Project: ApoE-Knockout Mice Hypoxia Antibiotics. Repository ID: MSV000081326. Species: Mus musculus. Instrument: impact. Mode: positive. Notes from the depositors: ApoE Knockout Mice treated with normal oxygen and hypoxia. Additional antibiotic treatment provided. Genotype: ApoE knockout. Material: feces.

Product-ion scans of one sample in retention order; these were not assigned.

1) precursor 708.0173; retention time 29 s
445.9964	12
539.5662	10
540.0056	15
582.0157	30
602.0234	100
603.0341	10
622.0275	10
689.9224	13
690.0024	14
705.9781	35

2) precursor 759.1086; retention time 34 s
121.0655	45
122.0665	11
136.0655	8
138.0901	8
540.0143	6
602.0183	9
608.9288	7
621.9407	9
622.0282	100
623.0275	12

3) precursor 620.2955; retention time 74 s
331.9538	21
393.9719	31
413.9784	15
415.9714	20
455.9867	23
475.9931	23
477.9894	49
540.0061	100
541.0093	11
558.0142	41

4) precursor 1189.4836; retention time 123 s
462.2669	100
463.2702	26
478.2614	18
480.2766	64
481.2794	16
498.2868	58
499.2902	15
516.2968	16
1013.5743	12
1031.5840	13

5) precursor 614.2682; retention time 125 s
126.0223	11
208.0640	8
227.1442	9
319.2428	14
337.2523	34
338.2549	11
462.2664	100
463.2691	25
464.2667	7
480.2762	18

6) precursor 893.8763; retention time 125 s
319.2418	5
337.2523	25
462.2661	100
463.2689	30
464.2659	9
478.2611	7
480.2762	46
481.2803	14
498.2863	27
499.2892	7

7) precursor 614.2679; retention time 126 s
126.0225	11
208.0652	12
227.1438	12
319.2413	16
337.2521	44
338.2553	13
462.2666	100
463.2697	35
464.2679	9
480.2757	20

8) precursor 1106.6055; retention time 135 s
343.1649	15
344.1699	7
462.2655	7
466.2293	4
467.2396	4
480.2737	5
591.3167	100
592.3188	36
593.3310	32
594.3344	10

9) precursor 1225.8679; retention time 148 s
337.2524	5
353.2471	7
355.2636	49
356.2664	11
371.2579	6
373.2741	100
374.2770	21
389.2682	10
391.2833	12
407.2786	12

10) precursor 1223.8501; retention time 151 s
355.2636	46
356.2663	10
371.2574	10
373.2741	100
374.2768	21
389.2684	11
391.2842	91
392.2872	18
407.2789	16
817.5786	10

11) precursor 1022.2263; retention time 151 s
337.2526	7
355.2638	63
356.2662	13
373.2741	100
374.2772	22
391.2842	61
392.2872	13
817.5765	4

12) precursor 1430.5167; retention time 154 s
353.2470	12
355.2646	39
356.2640	16
373.2748	77
374.2782	34
389.2662	17
391.2839	100
392.2863	19
407.2783	26
817.5810	24

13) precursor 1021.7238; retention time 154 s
337.2523	10
355.2636	73
356.2664	20
371.2583	10
373.2740	100
374.2769	28
389.2685	12
391.2841	59
392.2880	20
407.2791	12

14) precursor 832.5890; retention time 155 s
353.2471	15
355.2628	29
356.2671	7
371.2581	18
373.2737	100
374.2766	16
389.2690	13
391.2834	12
407.2787	10
426.3214	12

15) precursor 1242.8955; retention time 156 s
355.2642	10
373.2755	100
374.2782	24
391.2848	10
426.3220	34
427.3248	7
431.2770	4
799.5694	4
817.5808	24
818.5841	10

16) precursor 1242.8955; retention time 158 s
355.2640	19
356.2671	4
373.2750	100
374.2775	18
391.2845	9
426.3219	53
427.3246	11
799.5703	4
817.5807	26
818.5841	13

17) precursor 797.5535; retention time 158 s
245.1558	7
337.2531	7
353.2480	19
355.2634	100
356.2664	26
371.2577	12
373.2738	71
374.2772	16
389.2672	20
390.2725	5

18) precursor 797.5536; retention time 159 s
337.2524	8
353.2480	19
354.2509	5
355.2634	100
356.2661	25
371.2577	18
373.2736	65
374.2777	15
389.2672	18
390.2706	5

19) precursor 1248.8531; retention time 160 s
355.2625	30
373.2736	70
374.2767	44
426.3208	44
427.3243	32
431.2760	100
432.2794	30
818.5850	18
819.5893	17
839.5609	26

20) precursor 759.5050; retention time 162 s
161.1340	12
184.0738	30
305.2112	36
333.2053	13
335.2195	20
355.2632	100
356.2674	37
371.2506	12
373.2722	97
374.2752	22

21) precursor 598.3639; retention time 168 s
124.0765	4
180.1028	100
181.1056	24
182.1091	4
303.1707	14
304.1742	7
470.2639	4

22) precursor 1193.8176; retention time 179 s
413.2665	100
414.2687	26
415.2752	4
431.2753	5
803.5399	11
804.5438	5

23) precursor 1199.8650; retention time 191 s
415.2827	100
416.2855	24
417.2889	3
433.2927	24
434.2953	7
807.5728	17
808.5739	8

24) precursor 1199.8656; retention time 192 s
415.2826	100
416.2856	24
433.2928	24
434.2949	6
807.5728	17
808.5770	8

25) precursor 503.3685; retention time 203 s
98.0966	7
104.1080	9
241.1355	10
255.2179	11
299.2611	13
315.2024	9
445.2317	10
485.3410	10
486.3659	8
503.3690	100

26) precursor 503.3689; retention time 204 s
157.1109	10
173.1262	9
175.1139	8
184.0781	14
239.1390	8
299.2610	8
431.2130	8
445.2304	12
501.3490	13
503.3698	100

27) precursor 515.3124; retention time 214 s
86.0960	4
104.1073	35
146.9826	27
313.2739	27
459.2480	100
460.2494	12
478.3277	5

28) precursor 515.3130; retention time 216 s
86.0971	4
104.1072	41
146.9825	28
313.2733	28
415.2232	4
459.2478	100
460.2498	12
478.3319	4

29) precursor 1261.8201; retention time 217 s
104.1074	44
459.2483	23
496.3413	10
510.3568	7
518.3214	100
519.3233	32
520.3284	6
1013.6515	27
1014.6544	20
1015.6615	8

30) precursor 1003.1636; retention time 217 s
104.1068	47
184.0736	41
459.2491	26
460.2500	10
496.3396	100
497.3421	32
518.3211	81
519.3253	19
991.6772	8
992.6750	10

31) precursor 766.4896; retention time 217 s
104.1060	71
146.9821	14
184.0758	33
459.2486	100
460.2522	41
461.2551	13
478.3286	15
496.3398	24
518.3208	100
519.3277	38

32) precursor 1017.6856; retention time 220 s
104.1064	20
184.0743	100
459.2480	19
496.3383	55
497.3443	14
518.3209	30
519.3239	12
522.3531	38
523.3574	8
1017.6840	12

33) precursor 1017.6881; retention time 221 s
104.1071	30
184.0741	100
459.2478	18
496.3393	49
497.3406	17
518.3216	38
519.3255	15
522.3532	33
523.3602	12
1017.6889	10

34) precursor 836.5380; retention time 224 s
104.1077	55
105.1096	16
146.9820	11
459.2480	89
460.2491	13
485.2657	22
486.2648	18
518.3205	100
519.3251	58
544.3361	39

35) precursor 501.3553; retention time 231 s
161.1350	5
171.0836	6
184.0750	6
186.0778	9
277.1734	8
278.1795	7
443.2545	10
498.3335	5
499.3781	11
501.3528	100

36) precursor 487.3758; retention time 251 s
140.0935	5
143.0910	6
180.1039	8
203.1093	6
204.1163	10
265.0721	5
301.1447	8
466.2384	8
467.2388	6
487.3746	100

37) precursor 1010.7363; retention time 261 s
104.1061	44
133.0874	7
487.2796	37
488.2950	13
489.3031	9
524.3734	9
525.3730	8
546.3550	100
547.3580	39
548.3588	9

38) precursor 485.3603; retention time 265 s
109.1050	10
123.0798	11
144.0813	10
157.0884	10
159.0898	12
161.1324	12
198.9335	11
285.2719	11
342.2978	13
485.3571	100

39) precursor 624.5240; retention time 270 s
323.2557	90
324.2591	24
393.9707	5
413.9756	4
455.9869	5
475.9941	3
477.9894	7
540.0057	18
558.0154	7
622.0280	100

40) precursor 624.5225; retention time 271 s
323.2552	32
324.2584	7
393.9691	4
475.9949	4
477.9879	5
540.0059	16
541.0101	3
558.0131	6
622.0284	100

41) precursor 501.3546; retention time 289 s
135.1227	11
208.0660	8
215.1776	8
232.1288	9
291.1475	9
403.1763	8
427.3553	9
462.2963	8
499.3795	9
501.3537	100

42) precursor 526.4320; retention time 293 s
89.0564	19
104.1049	8
133.0851	26
177.1128	18
184.0745	100
301.2956	8
327.2016	9
341.3021	12
345.1780	9
524.3677	13

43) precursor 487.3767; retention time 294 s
102.0568	9
125.1117	6
133.0842	7
183.0772	8
184.1227	7
257.2333	6
321.2773	7
377.1989	8
485.3592	11
487.3703	100

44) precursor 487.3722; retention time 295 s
144.0791	4
149.1327	4
182.0809	5
185.0731	5
197.0789	5
212.9954	5
321.2796	5
397.2845	5
485.3594	15
487.3677	100

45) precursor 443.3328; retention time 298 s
93.0681	5
105.0702	5
107.0864	4
119.0872	6
137.1324	7
149.0993	10
165.0914	12
173.1404	4
189.0986	4
443.3333	100

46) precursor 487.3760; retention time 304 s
107.0802	7
138.0552	6
178.0910	6
188.1578	7
208.9344	6
341.1975	7
347.1935	6
438.1757	7
469.3660	11
487.3752	100

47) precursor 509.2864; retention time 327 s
125.0983	5
147.1137	6
148.0936	5
184.0758	8
195.1043	5
236.2367	6
251.1408	5
257.0790	6
373.2055	6
509.2859	100

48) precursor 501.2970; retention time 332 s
83.0865	4
181.0825	3
197.0789	6
199.0740	4
321.1307	4
329.9766	4
486.2986	3
499.2772	4
499.3459	5
501.2969	100

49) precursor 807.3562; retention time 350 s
113.0589	24
135.0416	25
146.9823	43
184.0743	44
247.0951	91
359.1460	100
360.1517	20
471.1969	48
583.2484	36
807.3549	55

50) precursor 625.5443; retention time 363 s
331.9587	6
383.3304	6
475.9911	9
477.9897	15
540.0074	16
541.0068	12
558.0168	7
622.0285	100
623.0309	87
624.0341	15

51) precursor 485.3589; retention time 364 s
129.0627	3
184.8915	2
232.1319	2
242.8507	2
442.2704	2
459.3597	2
467.3514	4
468.3457	3
470.3335	3
485.3590	100

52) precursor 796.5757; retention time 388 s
146.9814	28
184.0742	100
185.0749	8
538.5060	12
591.5392	11
613.5139	9
614.4828	8
737.4768	9
739.4575	8
796.5761	8

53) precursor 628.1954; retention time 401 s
167.0563	26
223.0632	53
225.0437	47
285.0130	23
299.0613	54
303.0199	28
355.0707	100
356.0711	49
357.0687	42
359.0294	32

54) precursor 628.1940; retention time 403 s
223.0643	75
225.0440	45
285.0140	47
299.0623	75
303.0214	39
355.0684	100
356.0709	35
357.0692	28
359.0314	38
373.0823	26

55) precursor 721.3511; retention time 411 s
119.0867	7
146.9787	4
154.0065	4
184.0744	52
208.0520	5
232.1018	4
247.0271	4
277.0915	4
704.9487	4
721.3557	100

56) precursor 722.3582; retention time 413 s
112.0451	5
119.0852	4
120.0903	6
184.0751	33
185.0785	4
186.0705	4
241.0883	4
278.2860	5
719.5098	4
722.3599	100

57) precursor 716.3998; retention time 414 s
91.0566	8
111.0446	13
119.0859	100
120.0892	20
184.0741	28
237.0987	8
263.1175	8
303.1794	9
395.2030	7
699.3549	7

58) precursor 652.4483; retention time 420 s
178.1173	5
184.0726	13
218.1538	100
219.1579	15
264.2545	6
282.2801	6
284.3179	5
435.3002	58
436.3046	29
437.2986	5

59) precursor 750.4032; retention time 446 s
184.0739	57
186.0764	7
291.2194	8
622.5335	8
678.6026	9
709.3789	100
710.3856	40
711.3754	49
712.3855	19
713.4081	8

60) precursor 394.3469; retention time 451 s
102.0630	6
134.0968	24
135.1015	12
170.1016	6
177.1121	6
190.1547	6
210.1311	5
244.1239	5
261.8630	6
394.3445	100
